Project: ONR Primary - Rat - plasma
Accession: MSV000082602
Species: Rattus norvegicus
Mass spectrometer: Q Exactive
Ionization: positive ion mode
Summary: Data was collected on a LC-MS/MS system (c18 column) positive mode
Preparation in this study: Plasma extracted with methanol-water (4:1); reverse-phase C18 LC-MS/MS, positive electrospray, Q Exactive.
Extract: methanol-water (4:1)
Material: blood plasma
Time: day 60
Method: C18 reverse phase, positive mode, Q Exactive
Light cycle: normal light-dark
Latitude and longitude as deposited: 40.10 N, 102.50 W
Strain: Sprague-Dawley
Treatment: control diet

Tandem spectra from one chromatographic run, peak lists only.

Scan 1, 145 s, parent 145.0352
productMz = 84.960 h = 109
productMz = 97.007 h = 103
productMz = 122.019 h = 999

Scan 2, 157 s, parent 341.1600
productMz = 50.116 h = 51
productMz = 71.120 h = 53
productMz = 89.035 h = 51
productMz = 109.723 h = 60
productMz = 111.626 h = 61
productMz = 136.500 h = 62
productMz = 184.869 h = 54
productMz = 341.157 h = 999

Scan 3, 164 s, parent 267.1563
productMz = 67.979 h = 53
productMz = 117.057 h = 231
productMz = 143.073 h = 139
productMz = 225.969 h = 580
productMz = 267.155 h = 999

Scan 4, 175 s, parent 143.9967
productMz = 78.997 h = 49
productMz = 84.960 h = 999
productMz = 97.007 h = 247
productMz = 102.970 h = 235
productMz = 120.023 h = 539
productMz = 120.981 h = 118
productMz = 122.019 h = 821

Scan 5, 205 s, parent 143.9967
productMz = 78.997 h = 45
productMz = 84.960 h = 830
productMz = 97.007 h = 238
productMz = 102.970 h = 182
productMz = 120.024 h = 611
productMz = 120.981 h = 100
productMz = 121.966 h = 77
productMz = 122.019 h = 999

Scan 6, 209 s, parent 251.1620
productMz = 65.999 h = 31
productMz = 127.015 h = 38
productMz = 129.857 h = 38
productMz = 229.075 h = 75
productMz = 251.161 h = 999

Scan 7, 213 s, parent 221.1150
productMz = 52.975 h = 47
productMz = 61.942 h = 48
productMz = 69.939 h = 56
productMz = 69.974 h = 50
productMz = 134.012 h = 87
productMz = 156.969 h = 260
productMz = 221.115 h = 999

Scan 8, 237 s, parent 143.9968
productMz = 60.958 h = 87
productMz = 78.997 h = 50
productMz = 79.018 h = 61
productMz = 84.960 h = 845
productMz = 88.023 h = 75
productMz = 97.008 h = 299
productMz = 102.970 h = 200
productMz = 120.024 h = 562
productMz = 120.981 h = 95
productMz = 121.966 h = 92
productMz = 122.019 h = 999

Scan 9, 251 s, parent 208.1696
productMz = 84.960 h = 999
productMz = 102.970 h = 217
productMz = 120.981 h = 91
productMz = 125.986 h = 124
productMz = 143.997 h = 269
productMz = 149.060 h = 108
productMz = 208.169 h = 326

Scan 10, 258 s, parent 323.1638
productMz = 91.023 h = 34
productMz = 204.241 h = 47
productMz = 264.869 h = 39
productMz = 264.989 h = 84
productMz = 282.137 h = 282
productMz = 300.148 h = 999
productMz = 318.157 h = 288

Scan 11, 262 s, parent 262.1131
productMz = 58.066 h = 70
productMz = 102.032 h = 54
productMz = 149.987 h = 61
productMz = 199.148 h = 94
productMz = 214.216 h = 316
productMz = 217.159 h = 337
productMz = 262.113 h = 999

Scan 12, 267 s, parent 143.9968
productMz = 60.958 h = 82
productMz = 79.018 h = 139
productMz = 84.960 h = 812
productMz = 88.023 h = 111
productMz = 97.008 h = 207
productMz = 102.970 h = 186
productMz = 120.024 h = 499
productMz = 120.981 h = 81
productMz = 121.966 h = 205
productMz = 122.019 h = 999

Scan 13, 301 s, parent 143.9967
productMz = 60.958 h = 70
productMz = 62.929 h = 193
productMz = 79.018 h = 213
productMz = 84.960 h = 554
productMz = 88.023 h = 103
productMz = 97.008 h = 163
productMz = 102.970 h = 150
productMz = 103.955 h = 108
productMz = 120.023 h = 309
productMz = 120.965 h = 106
productMz = 120.981 h = 70
productMz = 121.966 h = 999
productMz = 122.019 h = 755

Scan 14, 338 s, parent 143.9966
productMz = 60.958 h = 73
productMz = 62.929 h = 159
productMz = 79.018 h = 204
productMz = 84.960 h = 466
productMz = 88.023 h = 174
productMz = 97.007 h = 113
productMz = 102.970 h = 111
productMz = 103.956 h = 73
productMz = 120.024 h = 234
productMz = 120.965 h = 122
productMz = 120.981 h = 31
productMz = 121.966 h = 999
productMz = 122.019 h = 663

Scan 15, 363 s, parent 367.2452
productMz = 141.913 h = 40
productMz = 158.165 h = 44
productMz = 158.178 h = 49
productMz = 224.073 h = 53
productMz = 264.988 h = 171
productMz = 324.002 h = 103
productMz = 328.948 h = 48
productMz = 367.245 h = 999

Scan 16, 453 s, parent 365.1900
productMz = 72.937 h = 48
productMz = 279.104 h = 142
productMz = 281.119 h = 287
productMz = 283.134 h = 127
productMz = 297.114 h = 74
productMz = 299.130 h = 229
productMz = 301.145 h = 999
productMz = 302.148 h = 92
productMz = 319.156 h = 922
productMz = 320.159 h = 103
productMz = 337.167 h = 79
productMz = 342.172 h = 53

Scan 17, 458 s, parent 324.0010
productMz = 75.891 h = 51
productMz = 107.058 h = 91
productMz = 112.929 h = 79
productMz = 158.959 h = 207
productMz = 181.951 h = 80
productMz = 196.998 h = 110
productMz = 198.954 h = 277
productMz = 212.969 h = 220
productMz = 238.002 h = 90
productMz = 239.008 h = 310
productMz = 251.981 h = 78
productMz = 264.988 h = 999
productMz = 281.991 h = 95
productMz = 282.998 h = 101
productMz = 324.001 h = 226

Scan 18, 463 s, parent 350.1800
productMz = 60.945 h = 46
productMz = 72.938 h = 85
productMz = 90.948 h = 88
productMz = 95.985 h = 54
productMz = 140.148 h = 65
productMz = 144.885 h = 51
productMz = 257.083 h = 54
productMz = 307.135 h = 414
productMz = 309.150 h = 999
productMz = 327.162 h = 897
productMz = 328.165 h = 130

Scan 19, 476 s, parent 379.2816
productMz = 75.064 h = 52
productMz = 83.086 h = 55
productMz = 146.829 h = 61
productMz = 263.077 h = 72
productMz = 337.169 h = 132
productMz = 338.171 h = 90
productMz = 339.162 h = 74
productMz = 379.282 h = 999

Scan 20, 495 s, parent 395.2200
productMz = 116.972 h = 380
productMz = 116.984 h = 263
productMz = 131.000 h = 234
productMz = 145.016 h = 269
productMz = 158.995 h = 375
productMz = 173.011 h = 618
productMz = 174.990 h = 787
productMz = 177.006 h = 557
productMz = 185.010 h = 254
productMz = 189.005 h = 762
productMz = 191.021 h = 216
productMz = 203.021 h = 234
productMz = 313.166 h = 345
productMz = 330.180 h = 309
productMz = 331.178 h = 999
productMz = 348.191 h = 220
productMz = 349.188 h = 569
productMz = 367.200 h = 208

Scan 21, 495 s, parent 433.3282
productMz = 124.094 h = 41
productMz = 222.006 h = 49
productMz = 309.151 h = 196
productMz = 311.166 h = 162
productMz = 327.161 h = 53
productMz = 328.181 h = 67
productMz = 329.177 h = 999
productMz = 347.189 h = 492
productMz = 388.189 h = 48
productMz = 433.330 h = 492

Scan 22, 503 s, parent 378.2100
productMz = 69.087 h = 61
productMz = 194.143 h = 62
productMz = 333.153 h = 66
productMz = 335.168 h = 569
productMz = 337.183 h = 999
productMz = 338.185 h = 77
productMz = 355.192 h = 949

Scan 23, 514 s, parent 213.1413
productMz = 88.076 h = 79
productMz = 90.903 h = 92
productMz = 129.048 h = 53
productMz = 131.930 h = 356
productMz = 145.043 h = 54
productMz = 148.944 h = 61
productMz = 149.940 h = 999
productMz = 167.951 h = 71
productMz = 172.957 h = 61
productMz = 195.132 h = 44
productMz = 213.141 h = 205

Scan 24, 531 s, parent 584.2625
productMz = 97.888 h = 85
productMz = 227.119 h = 139
productMz = 237.189 h = 72
productMz = 256.135 h = 69
productMz = 286.130 h = 404
productMz = 297.120 h = 87
productMz = 299.138 h = 999
productMz = 327.846 h = 74
productMz = 331.077 h = 94
productMz = 349.117 h = 72
productMz = 370.901 h = 92
productMz = 579.532 h = 90

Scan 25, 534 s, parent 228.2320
productMz = 50.067 h = 47
productMz = 211.125 h = 152
productMz = 228.232 h = 999

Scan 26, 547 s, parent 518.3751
productMz = 182.165 h = 47
productMz = 249.068 h = 233
productMz = 305.129 h = 363
productMz = 346.315 h = 54
productMz = 361.192 h = 999
productMz = 417.253 h = 344
productMz = 473.318 h = 219
productMz = 515.805 h = 74

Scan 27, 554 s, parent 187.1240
productMz = 54.059 h = 22
productMz = 73.082 h = 25
productMz = 77.055 h = 22
productMz = 83.086 h = 54
productMz = 88.022 h = 355
productMz = 122.964 h = 285
productMz = 145.980 h = 33
productMz = 154.954 h = 49
productMz = 187.122 h = 999

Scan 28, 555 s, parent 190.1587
productMz = 149.023 h = 169
productMz = 184.053 h = 52
productMz = 190.159 h = 999

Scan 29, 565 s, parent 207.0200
productMz = 115.964 h = 999
productMz = 116.972 h = 34
productMz = 133.975 h = 421
productMz = 165.992 h = 72
productMz = 184.001 h = 140

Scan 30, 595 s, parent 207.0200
productMz = 115.964 h = 999
productMz = 116.972 h = 37
productMz = 133.974 h = 335
productMz = 156.991 h = 31
productMz = 165.991 h = 73
productMz = 184.001 h = 100

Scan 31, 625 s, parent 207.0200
productMz = 115.964 h = 999
productMz = 133.975 h = 296
productMz = 184.002 h = 106

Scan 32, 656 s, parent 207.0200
productMz = 115.964 h = 999
productMz = 116.972 h = 77
productMz = 133.975 h = 354
productMz = 184.002 h = 128

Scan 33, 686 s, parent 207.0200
productMz = 115.964 h = 999
productMz = 116.972 h = 60
productMz = 133.975 h = 332
productMz = 165.991 h = 33
productMz = 184.002 h = 129

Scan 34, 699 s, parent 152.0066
productMz = 55.999 h = 35
productMz = 88.004 h = 999
productMz = 89.002 h = 55
productMz = 97.009 h = 868
productMz = 98.007 h = 69
productMz = 100.014 h = 232
productMz = 111.020 h = 80
productMz = 115.964 h = 249
productMz = 133.974 h = 267
productMz = 138.980 h = 63

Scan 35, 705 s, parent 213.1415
productMz = 88.075 h = 26
productMz = 90.903 h = 124
productMz = 129.048 h = 212
productMz = 131.027 h = 71
productMz = 131.930 h = 273
productMz = 145.043 h = 384
productMz = 149.940 h = 849
productMz = 167.950 h = 36
productMz = 172.956 h = 28
productMz = 179.100 h = 90
productMz = 195.131 h = 238
productMz = 197.110 h = 105
productMz = 213.142 h = 999
